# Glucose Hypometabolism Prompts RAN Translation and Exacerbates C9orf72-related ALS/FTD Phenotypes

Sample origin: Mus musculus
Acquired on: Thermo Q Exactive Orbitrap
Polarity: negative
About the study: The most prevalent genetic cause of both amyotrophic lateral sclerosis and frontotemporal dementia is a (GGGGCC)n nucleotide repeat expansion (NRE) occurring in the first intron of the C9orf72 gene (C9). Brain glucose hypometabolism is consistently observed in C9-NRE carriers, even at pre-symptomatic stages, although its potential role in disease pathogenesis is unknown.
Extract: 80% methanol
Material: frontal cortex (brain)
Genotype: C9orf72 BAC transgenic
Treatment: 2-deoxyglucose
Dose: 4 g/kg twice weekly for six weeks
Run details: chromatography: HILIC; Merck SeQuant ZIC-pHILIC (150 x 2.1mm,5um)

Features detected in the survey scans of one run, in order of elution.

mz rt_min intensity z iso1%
129.092 13.26 6.0e4 - -
579.987 13.26 5.7e4 - -
317.032 13.26 4.8e4 - -
127.897 13.26 3.7e4 - -
163.015 13.26 3.2e4 - -
286.003 13.26 2.7e4 - -
133.021 13.28 4.0e5 - -
71.014 13.28 3.9e5 - -
460.028 13.28 2.8e5 - -
349.022 13.28 2.6e5 1 17
133.056 13.28 2.2e5 - -
252.973 13.28 7.3e4 - -
351.038 13.28 5.1e4 - -
496.072 13.28 3.8e4 - -
205.072 13.28 3.8e4 - -
161.036 13.28 3.6e4 - -
152.072 13.28 3.3e4 - -
464.946 13.30 1.3e5 1 10
384.033 13.30 1.1e5 - -
72.993 13.30 1.0e5 - -
127.003 13.30 8.8e4 - -
725.109 13.30 8.5e4 - -
290.981 13.30 5.9e4 - -
154.087 13.30 5.6e4 - -
289.018 13.30 5.1e4 - -
121.041 13.30 3.1e4 - -
161.006 13.30 3.1e4 - -
469.204 13.30 3.0e4 - -
230.991 13.32 3.9e5 - -
136.040 13.32 9.3e4 - -
215.017 13.32 6.9e4 - -
348.026 13.32 6.7e4 - -
141.056 13.32 3.5e4 - -
518.054 13.32 3.4e4 - -
135.051 13.32 3.0e4 - -
219.175 13.32 2.9e4 - -
152.046 13.32 2.7e4 - -
132.804 13.34 1.7e5 - -
267.036 13.34 1.4e5 - -
133.226 13.34 1.1e5 - -
143.071 13.34 9.4e4 - -
141.019 13.34 6.4e4 - -
156.912 13.34 6.1e4 - -
333.027 13.34 4.9e4 - -
145.087 13.34 3.5e4 - -
461.031 13.34 3.3e4 - -
157.087 13.36 7.8e4 - -
125.900 13.36 6.5e4 - -
131.071 13.36 5.8e4 - -
159.010 13.36 5.3e4 - -
116.007 13.38 3.2e5 - -
622.080 13.38 8.9e4 - -
132.995 13.38 7.9e4 - -
139.040 13.38 3.4e4 - -
222.008 13.38 3.0e4 - -
393.044 13.40 2.3e5 - -
401.029 13.40 1.1e5 - -
535.037 13.40 9.9e4 - -
519.052 13.40 8.8e4 - -
479.007 13.40 8.1e4 - -
341.025 13.40 6.3e4 - -
476.958 13.40 3.4e4 - -
199.001 13.40 3.3e4 - -
242.997 13.42 3.5e5 1 8
115.040 13.42 2.5e5 - -
132.975 13.42 2.0e5 - -
536.069 13.42 1.0e5 - -
160.061 13.42 3.1e4 - -
171.020 13.42 2.9e4 - -
142.014 13.42 2.8e4 - -
325.041 13.42 2.7e4 - -
313.969 13.44 2.4e5 - -
587.030 13.44 6.4e4 - -
378.981 13.44 4.8e4 - -
467.044 13.44 4.7e4 - -
119.025 13.44 4.1e4 - -
189.052 13.44 4.0e4 - -
685.006 13.44 3.8e4 - -
349.054 13.44 3.8e4 - -
257.176 13.44 3.0e4 - -
394.931 13.46 1.2e5 - -
391.946 13.46 5.1e4 - -
86.025 13.46 3.6e4 - -
157.014 13.46 3.2e4 - -
472.909 13.46 3.0e4 - -
280.013 13.46 2.8e4 - -
356.999 13.48 3.8e5 - -
392.943 13.48 2.3e5 1 18
210.008 13.48 1.6e5 - -
357.070 13.48 8.7e4 - -
470.920 13.48 4.6e4 - -
212.981 13.48 2.9e4 - -
235.992 13.50 1.7e5 - -
416.966 13.50 9.7e4 - -
124.004 13.50 7.1e4 - -
122.025 13.53 2.3e5 - -
182.997 13.53 2.0e5 - -
237.987 13.53 3.8e4 - -
256.236 13.53 3.2e4 - -
188.020 13.53 3.1e4 - -
231.015 13.53 3.0e4 - -
254.913 13.55 2.6e5 - -
115.000 13.55 6.9e4 - -
196.895 13.55 5.8e4 - -
115.037 13.55 4.0e4 - -
209.009 13.55 2.7e4 - -
314.880 13.57 1.0e5 - -
236.903 13.57 3.2e4 - -
189.004 13.59 1.2e5 - -
210.992 13.59 6.4e4 - -
195.030 13.59 3.2e4 - -
373.065 13.61 3.1e5 1 12
229.035 13.61 2.3e5 1 11
297.070 13.61 9.0e4 - -
395.047 13.61 4.8e4 - -
346.055 13.61 2.7e4 - -
122.025 13.63 2.3e5 - -
257.078 13.63 3.1e4 - -
415.022 13.65 5.7e4 - -
174.017 13.65 3.6e4 - -
165.019 13.67 1.8e5 1 12
402.995 13.67 1.2e5 - -
175.044 13.67 1.1e5 1 17
194.997 13.67 9.1e4 - -
200.056 13.67 8.0e4 - -
535.118 13.67 6.1e4 - -
318.094 13.67 5.8e4 - -
329.022 13.67 5.0e4 - -
408.879 13.67 3.7e4 - -
170.997 13.70 1.1e5 - -
341.072 13.70 1.1e5 - -
225.985 13.70 6.7e4 - -
390.869 13.70 2.9e4 - -
148.033 13.70 2.8e4 - -
432.988 13.72 2.8e4 - -
337.000 13.74 3.0e5 1 9
414.977 13.74 8.3e4 - -
519.052 13.74 5.0e4 - -
119.030 13.74 3.4e4 - -
390.954 13.76 6.4e4 - -
261.073 13.78 2.2e5 1 10
199.969 13.78 9.5e4 - -
243.062 13.78 6.8e4 - -
125.900 13.78 5.8e4 - -
119.039 13.78 4.3e4 - -
192.034 13.78 3.8e4 - -
346.037 13.78 3.5e4 - -
466.943 13.80 9.5e4 1 21
387.969 13.80 7.0e4 - -
160.025 13.80 5.2e4 - -
503.126 13.80 4.0e4 - -
169.014 13.80 3.0e4 - -
388.966 13.83 3.0e5 1 14
310.988 13.83 1.6e5 - -
481.050 13.83 6.4e4 - -
505.988 13.83 5.7e4 - -
309.992 13.83 3.6e4 - -
731.104 13.85 3.5e4 - -
633.127 13.87 1.1e5 1 26
709.122 13.87 5.8e4 - -
306.068 13.87 4.1e4 - -
304.079 13.89 1.2e5 - -
137.036 13.89 7.4e4 - -
338.066 13.89 6.1e4 - -
369.977 13.89 2.9e4 - -
152.986 13.91 3.5e5 - -
125.900 13.91 5.2e4 - -
349.977 13.91 3.5e4 - -
655.109 13.91 2.8e4 - -
247.057 13.93 3.5e5 1 9
229.047 13.93 1.3e5 - -
190.036 13.96 1.2e5 - -
182.997 13.96 1.0e5 - -
262.963 13.96 6.0e4 - -
280.013 13.96 5.8e4 - -
340.940 13.96 2.8e4 - -
184.986 13.98 3.7e5 - -
234.914 13.98 1.8e5 - -
282.029 13.98 8.3e4 - -
253.924 13.98 4.3e4 - -
119.031 14.00 3.7e4 - -
270.935 14.00 3.6e4 - -
404.053 14.00 3.1e4 - -
252.924 14.02 4.2e5 - -
330.902 14.02 1.5e5 1 15
312.891 14.02 1.3e5 1 17
507.140 14.02 9.5e4 1 19
317.099 14.02 9.1e4 - -
348.912 14.02 7.0e4 - -
202.943 14.02 5.5e4 - -
139.007 14.02 4.2e4 - -
356.898 14.02 4.1e4 - -
268.025 14.02 3.8e4 - -
122.025 14.04 2.1e5 - -
260.976 14.04 4.3e4 - -
206.031 14.04 4.1e4 - -
175.946 14.04 3.1e4 - -
154.975 14.07 1.4e5 - -
390.981 14.07 4.8e4 - -
229.954 14.07 4.3e4 - -
